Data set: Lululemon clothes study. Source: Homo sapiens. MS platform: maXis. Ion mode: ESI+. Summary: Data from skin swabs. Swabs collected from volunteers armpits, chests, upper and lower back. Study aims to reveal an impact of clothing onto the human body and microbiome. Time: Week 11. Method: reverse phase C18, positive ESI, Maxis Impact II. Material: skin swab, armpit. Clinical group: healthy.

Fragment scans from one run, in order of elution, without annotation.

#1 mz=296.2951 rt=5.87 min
<mz_values>81.0632 93.0540 95.0840 117.0728 143.0757 149.1415 158.1180 169.0847 221.1067 233.2258 235.1977 243.2117 249.2207 253.2040 255.1630 259.1837 261.2204 274.0229 277.2332 296.2941</mz_values>
<intensity_values>128 118 149 149 108 164 87 103 113 87 92 144 128 138 103 128 133 87 174 1000</intensity_values>

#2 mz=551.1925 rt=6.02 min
<mz_values>100.0904 105.0318 139.1159 141.1883 143.1091 149.0599 150.0609 155.1025 163.0721 165.1281 189.1079 193.0895 193.1274 194.0837 197.0857 218.0936 242.2778 272.7058 283.1534 293.1697 296.2157 341.1031 342.1245 348.1921 372.2464 381.2527 393.2285 393.2680 395.2847 421.2498 479.9247 531.3569 533.3369 549.2661 549.3443 549.3765</mz_values>
<intensity_values>132 123 119 145 119 1000 255 153 119 89 145 528 119 123 98 94 132 145 106 98 119 200 102 102 102 123 115 98 140 123 111 136 102 106 179 106</intensity_values>

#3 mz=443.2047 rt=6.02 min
<mz_values>78.9789 109.1132 115.0754 142.9400 160.9503 160.9680 161.1019 165.0922 170.0910 171.0013 205.1170 207.1012 213.1633 228.1715 229.1562 231.2078 233.0809 233.1802 242.1476 254.1461 260.0694 301.2721 315.0451 342.2644 361.2596 402.0842 406.3804 409.2237 409.2720 412.7361 423.2444 425.3775 428.1792 438.1847 441.3168 443.2037</mz_values>
<intensity_values>60 91 62 73 65 57 81 60 52 62 62 73 60 60 49 52 75 70 57 49 96 62 60 57 60 68 70 57 70 68 70 57 75 83 55 1000</intensity_values>

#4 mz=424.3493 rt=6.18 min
<mz_values>95.0839 109.1027 117.0921 127.0754 133.0872 137.0961 151.1031 163.1124 205.1567 239.1538 279.2293 282.1454 284.1829 293.1864 293.7937 295.1778 321.3216 322.3076 323.3093 324.3200 336.2266 341.2369 341.3789 342.2631 343.2669 355.2242 382.7119 383.7177 384.1397 390.1656 391.2836 405.3088 407.3366 408.3349 409.3119 422.1589</mz_values>
<intensity_values>208 300 354 331 215 284 161 185 261 200 161 292 254 208 200 231 254 1000 292 161 269 177 185 369 161 185 254 254 192 192 238 169 254 208 200 161</intensity_values>

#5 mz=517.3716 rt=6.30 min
<mz_values>85.1033 129.0991 133.0870 135.0863 155.1070 157.0650 159.1233 171.0815 175.1006 189.1512 221.1445 230.1515 236.2037 245.0562 245.1335 246.1422 267.1755 291.2327 292.2251 298.1408 301.1364 311.2502 311.6845 312.2614 330.8650 344.1967 371.1779 450.2925 459.2491 481.3580 497.2900 499.3735 514.4202 515.3162 515.3798 517.3729</mz_values>
<intensity_values>195 226 226 176 170 233 358 239 176 157 214 176 170 151 157 201 157 157 157 226 189 157 201 182 226 182 157 214 170 277 201 434 157 170 176 1000</intensity_values>

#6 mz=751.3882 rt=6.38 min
<mz_values>133.0812 165.0846 185.0766 187.1113 213.2302 235.1947 243.1155 299.1639 304.1515 313.2063 316.1938 327.2067 365.1898 398.2639 418.7946 421.3333 435.3186 443.2099 455.1457 587.4188 631.4348 632.4389 633.4438 649.4454 650.4561 651.4603 652.4519 671.5078 672.4896 697.1927 701.3530 747.3848 747.4465 749.4487 749.5081 751.3881</mz_values>
<intensity_values>19 23 18 21 20 18 18 19 18 18 18 17 19 18 19 20 21 19 19 38 125 30 25 50 69 73 22 23 36 20 19 27 18 20 32 1000</intensity_values>

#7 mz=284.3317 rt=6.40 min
<mz_values>95.0802 97.0654 97.0987 99.0809 107.0574 107.0862 115.0776 119.0724 125.0989 142.0938 143.1021 149.1295 151.1499 153.1273 155.1820 163.1331 164.1495 166.1688 177.1601 181.1557 186.1619 195.1782 196.1476 205.1942 209.1814 210.1936 218.9947 223.2441 240.2314 247.2420 259.9572 263.1328 265.1362 265.2501 266.2659 284.3319</mz_values>
<intensity_values>69 75 75 55 50 94 122 94 80 78 89 69 55 55 64 97 75 91 69 39 47 72 61 86 44 66 64 58 50 127 66 78 55 105 111 1000</intensity_values>

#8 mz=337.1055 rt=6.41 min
<mz_values>95.0880 101.0551 103.1377 117.0686 125.0967 176.0697 192.0525 227.2041 286.1238 291.0495 292.2364 295.1168 303.2007 315.1938 335.1729 335.2092 335.2384 335.3004 337.1049</mz_values>
<intensity_values>215 168 114 201 235 148 107 201 188 174 128 101 168 188 161 87 154 181 1000</intensity_values>

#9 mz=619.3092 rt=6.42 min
<mz_values>159.1088 169.1937 177.1150 193.1220 203.1113 207.1386 239.0280 239.0887 243.1001 251.1897 263.1748 265.1016 277.1837 278.2557 279.2265 283.1772 293.2211 300.1983 319.2197 320.2290 453.2403 474.2269 487.3484 498.9660 499.3692 499.4199 505.2849 507.2924 538.1915 540.4068 541.2960 575.6856 581.3761 616.7051 617.4262 619.3109</mz_values>
<intensity_values>81 92 81 105 81 98 81 132 92 98 102 186 108 88 85 85 105 95 159 183 102 85 85 98 173 119 102 105 92 88 95 92 92 92 122 1000</intensity_values>

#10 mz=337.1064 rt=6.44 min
<mz_values>85.1000 89.0637 133.0531 170.1095 222.0616 235.1737 236.0846 238.1638 238.9759 259.2195 263.2332 279.2261 295.0041 301.2450 319.2304 335.1876 337.1046</mz_values>
<intensity_values>195 195 120 150 165 211 158 218 45 98 120 211 150 211 218 173 1000</intensity_values>

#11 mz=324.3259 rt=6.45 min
<mz_values>121.0931 125.1322 129.0565 167.0889 171.0116 173.1250 185.1198 199.1711 211.1415 237.1410 245.0786 265.2494 267.2772 282.0854 289.1632 289.2547 291.2224 305.1419 305.2533 307.1629 309.2116 312.9453 324.3251</mz_values>
<intensity_values>226 274 226 177 129 194 242 169 177 250 153 202 129 194 113 153 218 282 161 226 145 81 1000</intensity_values>

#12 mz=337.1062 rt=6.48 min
<mz_values>95.0878 98.0959 100.0464 109.0999 122.1031 125.1365 133.1010 135.0795 165.1278 169.0923 183.1307 189.1624 192.2121 195.0664 207.1725 235.0508 243.2144 245.2313 250.2211 261.0784 261.2200 263.2420 264.2382 277.1234 282.2456 292.2664 295.1571 318.2233 319.2757 325.1489 335.2542 337.1056</mz_values>
<intensity_values>134 58 140 174 110 157 145 151 140 267 157 151 35 105 157 99 81 134 76 157 134 116 87 180 116 128 93 140 105 93 174 1000</intensity_values>
